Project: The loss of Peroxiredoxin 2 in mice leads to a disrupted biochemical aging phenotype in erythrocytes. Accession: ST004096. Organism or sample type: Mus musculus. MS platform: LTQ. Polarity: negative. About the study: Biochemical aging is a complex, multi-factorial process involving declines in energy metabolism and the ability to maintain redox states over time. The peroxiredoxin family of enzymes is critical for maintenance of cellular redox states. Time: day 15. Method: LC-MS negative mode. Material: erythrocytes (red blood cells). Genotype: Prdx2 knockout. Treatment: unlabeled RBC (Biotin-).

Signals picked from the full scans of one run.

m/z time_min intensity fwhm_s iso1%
847.2 5.36 3.7e4 13 -
480.9 5.36 3.3e4 1 -
113.1 5.36 2.5e4 20 -
483.2 5.36 1.8e4 2 -
249.3 5.36 1.4e4 3 -
227.3 5.36 1.5e6 2 17
834.0 5.36 1.6e4 3 -
301.3 5.38 7.2e4 2 -
325.2 5.38 1.5e5 2 18
386.6 5.38 6.0e4 2 15
568.2 5.39 7.3e4 2 24
293.2 5.39 2.5e4 2 -
544.2 5.39 2.1e5 2 33
124.1 5.39 5.3e4 38 -
619.3 5.39 4.2e4 1 43
302.4 5.40 3.4e4 1 -
352.4 5.40 1.6e4 3 -
271.3 5.41 5.5e4 1 19
366.8 5.41 3.9e4 2 -
259.1 5.41 1.7e4 4 -
105.3 5.41 1.5e4 15 -
270.5 5.41 4.2e4 2 -
343.2 5.42 2.4e4 2 -
241.3 5.43 6.4e5 3 17
481.3 5.43 3.4e5 1 38
327.2 5.43 2.0e5 1 23
135.2 5.43 1.6e4 16 -
303.3 5.43 1.0e6 1 19
394.3 5.43 2.9e4 1 -
400.8 5.43 2.1e4 3 -
279.3 5.44 1.1e6 1 19
339.3 5.44 7.6e4 2 27
506.5 5.44 2.2e4 1 -
330.5 5.44 3.2e4 4 -
267.3 5.46 6.5e4 2 22
289.1 5.46 2.5e4 2 22
572.3 5.46 1.9e4 2 -
329.3 5.46 8.4e4 2 -
378.3 5.46 2.3e4 5 -
229.2 5.47 3.5e4 2 -
221.2 5.47 3.4e4 2 21
506.2 5.47 2.4e4 7 -
286.5 5.48 9.8e5 1 20
285.5 5.48 2.3e5 1 -
489.3 5.48 2.2e5 1 31
284.5 5.48 5.0e4 2 -
522.2 5.48 4.7e4 1 -
584.0 5.48 2.6e4 3 36
381.3 5.48 2.1e4 4 -
305.3 5.48 1.7e5 2 20
860.1 5.48 5.0e4 21 65
597.9 5.48 4.2e4 3 -
834.5 5.48 1.9e4 6 -
507.0 5.48 1.7e4 3 -
255.3 5.49 1.1e7 2 16
510.9 5.49 6.6e5 1 30
302.1 5.49 3.3e4 2 -
316.8 5.49 2.8e4 3 -
857.4 5.49 2.1e4 10 -
701.1 5.49 1.9e4 2 -
727.5 5.49 1.5e4 3 -
881.8 5.49 1.4e4 5 -
473.3 5.49 9.8e5 2 34
728.2 5.49 3.8e4 2 -
510.3 5.49 3.8e4 2 -
353.0 5.49 3.2e4 2 -
509.4 5.49 2.3e4 4 -
702.4 5.49 1.6e4 2 -
534.9 5.50 1.2e5 2 49
534.1 5.50 4.9e4 2 -
833.5 5.50 4.2e4 4 -
106.1 5.50 2.7e4 2 -
232.3 5.51 5.9e4 1 27
859.2 5.51 4.4e4 11 -
439.4 5.51 2.7e4 2 -
862.1 5.51 1.3e4 6 -
107.0 5.51 7.7e4 6 -
243.3 5.51 2.9e4 1 -
381.1 5.51 1.8e4 1 -
281.3 5.52 3.1e6 2 19
562.9 5.52 7.5e4 1 35
327.0 5.52 5.2e4 2 -
761.6 5.52 1.6e4 4 -
626.8 5.52 1.4e4 2 -
562.4 5.53 2.4e4 2 -
632.5 5.53 1.5e4 2 -
634.1 5.53 1.5e4 2 -
351.3 5.53 1.6e5 3 27
297.4 5.53 4.1e4 3 21
359.2 5.53 2.8e4 2 -
459.4 5.53 1.6e4 7 -
331.3 5.54 4.4e5 1 24
269.3 5.54 3.1e5 2 19
246.3 5.54 2.8e4 2 -
506.4 5.54 2.1e4 3 -
299.4 5.54 2.2e4 2 -
300.4 5.54 1.8e4 4 -
302.5 5.55 4.5e5 1 21
301.6 5.55 1.4e5 1 -
395.5 5.55 4.2e4 4 -
